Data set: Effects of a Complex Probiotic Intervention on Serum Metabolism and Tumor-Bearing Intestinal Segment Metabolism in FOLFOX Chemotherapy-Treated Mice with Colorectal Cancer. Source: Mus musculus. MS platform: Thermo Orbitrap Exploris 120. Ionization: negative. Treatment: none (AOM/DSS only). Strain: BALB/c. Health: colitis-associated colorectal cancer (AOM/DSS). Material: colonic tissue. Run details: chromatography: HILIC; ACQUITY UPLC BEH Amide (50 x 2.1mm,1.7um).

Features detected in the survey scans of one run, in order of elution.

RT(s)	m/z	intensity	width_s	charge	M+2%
258	426.020	6.1e5	9	1	-
258	338.065	1.7e5	4	-	-
258	274.140	1.6e5	4	-	-
258	205.035	1.5e5	17	-	-
258	448.003	1.3e5	7	-	-
258	317.027	6.8e5	3	-	-
258	232.952	6.6e5	4	-	-
258	173.965	5.4e5	22	-	-
258	244.970	5.1e5	4	-	-
258	158.993	4.5e5	6	-	-
258	310.929	3.5e5	4	-	-
258	254.900	3.1e5	4	-	-
258	214.941	2.5e5	5	-	-
258	176.956	1.6e5	4	-	-
258	192.961	1.0e5	23	-	-
258	258.959	9.8e4	6	-	-
258	252.942	9.4e4	4	-	-
258	283.974	9.0e4	67	-	-
258	274.923	8.0e4	4	-	-
259	310.956	1.4e5	3	-	-
259	274.933	1.3e5	6	1	-
259	628.068	1.2e5	5	-	-
259	652.078	8.7e4	4	-	-
260	200.965	4.3e5	22	-	-
260	202.119	2.9e5	7	1	-
260	283.027	1.7e5	24	-	-
260	284.122	8.1e4	6	-	-
261	289.032	3.3e5	7	-	-
261	189.003	5.9e5	4	-	-
261	384.031	2.4e5	7	-	-
261	170.991	1.2e5	22	-	-
262	482.010	8.9e4	7	-	-
262	365.030	8.7e4	23	-	-
262	289.114	8.6e4	4	-	-
262	337.054	8.2e4	5	-	-
263	143.991	2.6e5	24	-	-
263	154.947	2.1e5	22	-	-
263	640.139	2.1e5	4	-	-
263	276.930	1.4e5	24	-	-
263	170.978	9.5e4	24	-	-
264	201.025	1.0e6	69	-	-
264	217.002	7.5e5	70	1	-
264	172.957	2.8e5	24	-	-
264	299.005	1.5e5	24	-	-
264	381.007	8.6e4	24	-	-
264	282.957	1.6e5	17	-	-
264	191.004	8.5e4	7	-	-
265	425.079	6.4e5	13	1	10
265	295.994	1.7e5	13	-	-
265	668.074	1.5e5	4	-	-
265	447.061	1.2e5	6	-	-
266	314.975	2.3e5	3	-	-
266	341.024	1.3e5	5	-	-
266	203.103	1.2e5	6	-	-
266	378.981	1.2e5	9	-	-
266	380.934	8.5e4	12	-	-
267	371.973	2.5e5	10	-	-
267	364.968	1.6e5	4	-	-
267	373.970	1.5e5	11	-	-
267	273.001	8.4e4	4	-	-
267	489.569	8.3e4	3	-	-
268	582.116	1.8e5	3	-	-
268	337.039	1.7e5	18	-	-
268	208.946	1.6e5	43	-	-
268	328.905	9.9e4	33	-	-
269	191.034	1.6e5	40	-	-
269	667.090	1.1e5	4	-	-
269	224.989	1.9e5	8	-	-
269	251.988	1.1e5	8	-	-
270	256.970	8.9e5	3	-	-
270	212.980	6.7e5	3	-	-
270	222.014	4.4e5	8	-	-
270	341.972	2.0e5	7	-	-
270	387.116	2.0e5	7	-	-
270	136.964	1.4e5	4	-	-
270	304.017	1.0e5	7	-	-
270	318.986	8.7e4	6	-	-
271	259.970	8.9e5	8	-	-
271	275.944	2.8e5	8	-	-
271	400.989	2.8e5	6	-	-
271	356.999	2.2e5	11	-	-
271	422.971	1.2e5	6	-	-
271	520.948	1.1e5	6	-	-
271	416.964	1.0e5	6	-	-
271	438.945	8.1e4	6	-	-
271	445.015	7.9e4	18	-	-
271	357.947	6.6e5	8	-	-
271	306.961	4.2e5	3	-	-
271	281.030	2.4e5	6	-	-
271	303.012	2.4e5	6	-	-
271	498.967	1.6e5	6	-	-
271	219.977	1.6e5	9	-	-
271	217.989	1.3e5	8	-	-
271	618.924	9.6e4	6	-	-
271	505.987	9.5e4	12	-	-
271	536.922	8.5e4	6	-	-
271	716.901	8.0e4	5	-	-
272	237.988	1.2e6	8	-	-
272	379.929	2.6e5	8	-	-
272	455.925	2.6e5	10	-	-
272	477.907	1.9e5	8	-	-
272	395.903	1.9e5	8	-	-
272	335.965	1.7e5	8	-	-
272	297.954	1.5e5	7	-	-
272	596.942	1.4e5	6	-	-
272	493.880	1.4e5	8	-	-
272	347.001	1.3e5	15	-	-
272	591.856	1.1e5	9	-	-
272	377.920	9.7e4	8	-	-
272	574.960	8.4e4	6	-	-
272	377.012	7.9e4	14	-	-
273	373.921	2.2e5	8	-	-
273	523.056	1.3e5	16	-	-
273	694.919	1.2e5	6	-	-
273	96.967	1.1e5	5	-	-
273	433.942	9.7e4	8	-	-
273	689.831	8.2e4	9	-	-
274	462.065	6.7e5	3	-	-
274	400.027	4.5e5	3	-	-
274	230.529	2.6e5	3	-	-
274	165.040	2.1e5	47	-	-
274	575.883	1.3e5	10	-	-
274	554.121	8.1e4	5	-	-
274	305.068	4.7e5	5	2	-
274	709.119	4.1e5	4	1	16
274	633.125	2.2e5	4	-	-
274	731.101	1.7e5	3	-	-
274	471.898	1.3e5	8	-	-
274	673.858	9.1e4	11	-	-
274	649.099	8.7e4	4	-	-
274	252.951	8.5e4	18	-	-
274	747.075	8.3e4	3	-	-
274	667.062	8.2e4	4	-	-
275	191.028	3.4e5	35	-	-
275	553.901	1.3e5	10	-	-
275	531.918	8.7e4	8	-	-
276	191.040	8.2e4	9	-	-
276	123.902	2.5e5	93	-	-
276	90.992	1.3e5	68	-	-
276	443.035	7.8e4	6	-	-
277	165.019	8.0e5	73	1	-
277	184.985	5.6e5	20	-	-
277	519.030	1.9e5	6	-	-
277	323.077	1.4e5	6	-	-
277	638.989	1.0e5	6	-	-
278	392.071	3.1e5	5	-	-
278	362.037	1.7e5	7	-	-
278	421.054	1.5e5	6	-	-
278	481.997	1.1e5	9	-	-
278	490.048	1.0e5	5	-	-
278	280.035	1.1e6	8	1	-
278	168.042	8.5e5	8	1	-
278	475.988	7.5e5	7	1	-
278	399.993	3.7e5	9	-	-
278	561.077	1.9e5	5	-	-
278	513.944	1.6e5	8	-	-
278	415.967	1.5e5	8	-	-
278	463.100	1.3e5	5	-	-
278	617.929	1.2e5	9	-	-
278	541.013	1.1e5	7	-	-
278	217.015	1.1e5	20	-	-
278	181.014	9.3e4	71	-	-
278	245.053	8.3e4	7	-	-
278	583.059	8.1e4	6	-	-
279	378.012	5.8e5	7	-	-
279	497.971	4.2e5	9	-	-
279	573.965	3.2e5	8	-	-
279	87.008	2.2e5	74	-	-
279	519.953	1.4e5	9	-	-
279	715.905	9.6e4	9	-	-
280	595.947	3.2e5	7	-	-
280	693.923	1.8e5	7	-	-
280	611.920	1.3e5	8	-	-
280	659.053	1.2e5	6	-	-
280	681.036	9.1e4	5	-	-
280	535.926	9.0e4	9	-	-
280	633.902	8.8e4	9	-	-
280	671.941	8.5e4	7	-	-
281	292.922	1.1e6	16	-	-
281	512.822	1.5e5	11	-	-
281	288.986	9.8e4	11	-	-
281	791.899	8.3e4	7	-	-
282	338.987	8.7e5	11	1	-
282	198.917	5.2e5	42	-	-
282	209.030	2.9e5	47	-	-
282	158.925	2.5e5	20	-	-
282	510.860	1.7e5	11	-	-
282	252.942	1.0e5	16	-	-
282	646.789	9.5e4	14	-	-
282	196.950	9.4e4	16	-	-
282	216.928	1.2e6	40	-	-
282	194.937	7.2e5	18	-	-
282	334.878	6.1e5	18	-	-
282	428.856	2.9e5	20	-	-
282	296.981	1.7e5	10	-	-
282	414.845	9.7e4	14	-	-
282	98.974	9.6e4	26	-	-
282	296.894	9.3e4	37	-	-
282	368.998	8.9e4	8	-	-
283	236.902	9.7e5	29	-	-
283	412.882	7.2e5	19	-	-
283	548.815	2.2e5	18	-	-
283	98.956	1.2e5	18	-	-
283	458.946	8.3e4	14	-	-
284	330.879	3.9e5	33	-	-
284	532.842	2.6e5	17	-	-
284	454.837	2.2e5	26	-	-
284	197.894	2.1e5	31	-	-
284	534.803	1.6e5	17	-	-
284	630.816	1.2e5	13	-	-
284	394.845	1.2e5	16	-	-
284	88.984	1.1e5	25	-	-
284	668.772	1.0e5	19	-	-
284	526.831	9.9e4	12	-	-
284	450.838	2.9e5	30	-	-
284	178.884	1.4e5	28	-	-
284	330.951	1.3e5	18	-	-
284	458.851	9.5e4	19	-	-
284	423.160	8.8e4	13	-	-
284	574.797	8.8e4	22	-	-
285	314.879	4.9e5	31	-	-
285	280.909	1.3e5	40	-	-
286	434.865	3.8e5	32	-	-
286	232.902	3.8e5	41	-	-
286	312.941	2.2e5	14	-	-
286	345.926	1.6e5	12	-	-
286	314.893	1.4e5	39	-	-
286	492.794	1.1e5	31	-	-
286	336.886	5.4e5	36	-	-
286	269.942	3.4e5	44	-	-
286	171.910	2.9e5	11	-	-
286	174.937	2.8e5	34	-	-
286	156.936	2.3e5	37	-	-
286	291.082	2.3e5	18	-	-
286	456.846	1.6e5	31	-	-
286	570.796	1.6e5	23	-	-
286	358.868	1.3e5	32	-	-
286	554.823	1.2e5	17	-	-
286	336.876	8.4e4	38	-	-
287	344.997	2.6e5	10	1	-
287	476.820	1.1e5	31	-	-
287	318.876	1.1e5	41	-	-
287	276.938	1.1e5	44	-	-
288	341.998	1.3e5	10	-	-
288	391.039	1.5e5	14	-	-
289	173.104	5.2e5	18	-	-
289	467.033	1.4e5	12	-	-
289	296.869	1.1e5	25	-	-
289	489.017	1.1e5	12	-	-
289	372.834	1.1e5	32	-	-
289	255.912	8.8e4	28	-	-
290	271.938	1.6e5	42	1	-
290	194.900	9.9e4	12	-	-
290	271.080	1.2e5	15	-	-
291	352.860	3.5e5	37	-	-
291	356.860	2.9e5	32	-	-
291	472.820	1.7e5	32	-	-
291	293.062	1.6e5	18	-	-
292	255.106	1.2e5	21	-	-
292	366.995	9.2e4	28	-	-
293	145.098	2.1e5	18	-	-
293	265.056	8.3e4	13	-	-
294	348.915	4.1e5	32	-	-
294	72.993	8.3e4	47	-	-
295	347.919	1.1e5	30	-	-
295	360.951	1.0e5	29	-	-
295	100.933	9.8e4	37	-	-
297	118.998	4.7e5	32	-	-
297	290.945	3.8e5	35	-	-
297	385.005	2.8e5	31	-	-
297	288.887	8.4e4	24	-	-
297	274.871	5.3e5	29	-	-
297	238.981	8.9e4	46	-	-
299	276.894	2.6e5	33	-	-
299	275.871	9.0e4	29	-	-
300	352.848	2.0e5	28	-	-
300	374.966	1.6e5	23	-	-
300	290.953	9.1e4	19	-	-
301	147.029	1.9e5	85	-	-
302	149.009	1.0e5	25	-	-
302	135.031	1.0e5	107	-	-
302	293.996	5.4e5	29	-	-
302	116.983	2.5e5	33	-	-
302	178.959	1.0e5	45	-	-
302	88.985	9.4e4	11	-	-
302	191.004	7.8e4	7	-	-
303	314.858	2.4e5	30	-	-
303	88.990	2.4e5	4	-	-
304	306.856	3.5e5	28	-	-
304	374.844	1.5e5	31	-	-
304	378.962	1.0e5	26	-	-
304	239.871	8.8e4	28	-	-
304	316.888	8.6e4	33	-	-
304	384.009	8.0e4	27	-	-
305	238.910	1.3e5	47	-	-
306	412.828	1.3e5	29	-	-
306	88.991	8.7e4	12	-	-
307	415.016	1.5e5	28	-	-
307	117.928	8.5e4	31	-	-
308	311.855	2.5e5	28	-	-
308	396.854	1.8e5	29	-	-
308	260.962	1.2e5	36	-	-
309	371.973	6.6e5	26	-	-
309	246.949	3.9e5	33	-	-
309	308.854	2.4e5	26	-	-
309	284.919	2.1e5	17	1	-
309	270.888	1.8e5	20	-	-
309	274.989	1.7e5	26	-	-
309	252.914	1.4e5	27	-	-
309	270.925	1.3e5	20	-	-
309	380.934	1.2e5	28	-	-
309	175.946	1.1e5	29	-	-
309	426.892	1.1e5	10	-	-
309	236.910	9.1e4	28	-	-
309	195.905	1.2e6	24	1	3
309	252.923	1.0e6	22	-	-
309	178.972	8.2e5	54	-	-
309	289.948	7.0e5	32	-	-
309	273.882	6.5e5	22	-	-
309	82.954	6.4e5	39	-	-
309	312.854	5.6e5	30	-	-
309	312.890	5.5e5	21	1	-
309	450.947	4.6e5	26	1	12
309	310.854	4.3e5	29	-	-
309	309.855	3.9e5	29	-	-
309	192.911	3.8e5	25	-	-
309	330.901	3.6e5	18	1	-
309	274.880	2.6e5	24	-	-
309	388.831	2.4e5	11	-	-
309	390.980	2.3e5	30	1	-
309	84.951	2.3e5	36	-	-
309	240.870	2.1e5	30	-	-
309	260.975	2.0e5	39	-	-
309	260.909	1.6e5	25	-	-
309	348.900	1.5e5	23	-	-
309	237.870	1.3e5	26	-	-
309	390.867	1.2e5	9	-	-
309	253.923	1.1e5	21	-	-
309	294.880	1.1e5	23	-	-
309	292.868	1.1e5	32	-	-
309	528.924	1.0e5	8	-	-
309	176.943	8.5e4	26	-	-
310	262.952	1.3e6	19	-	-
310	350.859	6.0e5	19	1	-
310	365.929	4.1e5	28	-	-
310	181.947	3.6e5	46	-	-
310	196.903	3.5e5	24	-	-
310	390.831	3.0e5	11	-	-
310	173.965	1.9e5	35	-	-
310	384.833	1.7e5	17	-	-
310	176.895	1.6e5	22	-	-
310	294.905	1.5e5	35	-	-
310	238.869	1.4e5	29	-	-
310	263.951	1.4e5	16	-	-
310	235.912	1.3e5	26	-	-
310	386.831	1.3e5	10	-	-
310	449.951	1.2e5	28	-	-
310	334.895	9.6e4	34	-	-
310	198.983	9.6e4	33	-	-
310	264.950	8.6e4	32	-	-
310	408.972	8.3e4	27	-	-
310	408.878	8.1e4	16	-	-
311	298.931	3.8e5	41	-	-
311	389.832	1.5e5	10	-	-
311	885.548	1.4e5	5	1	-
311	392.833	1.1e5	14	-	-
311	326.187	8.9e4	19	-	-
311	443.906	8.6e4	10	-	-
312	340.930	8.2e5	12	1	10
312	254.883	1.9e5	12	-	-
312	154.062	1.5e5	39	-	-
312	297.152	1.0e5	18	-	-
312	522.882	7.8e4	21	-	-
312	444.903	3.9e5	11	1	-
312	200.943	2.1e5	34	-	-
312	387.832	2.0e5	14	-	-
312	428.835	1.0e5	10	-	-
312	332.860	9.6e4	13	-	-
313	166.983	6.0e5	33	-	-
313	247.989	3.3e5	21	-	-
313	227.004	2.5e5	35	-	-
313	282.957	2.2e5	29	-	-
313	499.148	1.8e5	21	-	-
313	301.905	1.4e5	40	-	-
313	197.920	9.9e4	42	-	-
313	485.132	9.7e4	16	-	-
313	396.908	9.2e4	29	-	-
313	338.897	8.0e4	18	-	-
313	276.949	7.9e4	36	-	-
314	256.918	1.3e5	43	-	-
314	147.946	1.0e5	32	-	-
314	155.946	9.8e4	21	-	-
314	259.923	8.8e4	22	-	-
314	348.934	7.8e4	15	-	-
315	232.978	2.2e5	19	-	-
315	336.898	3.6e5	24	-	-
315	174.954	1.0e5	20	-	-
316	154.947	9.5e5	22	-	-
316	364.960	8.0e4	27	-	-
316	315.926	7.9e4	21	-	-
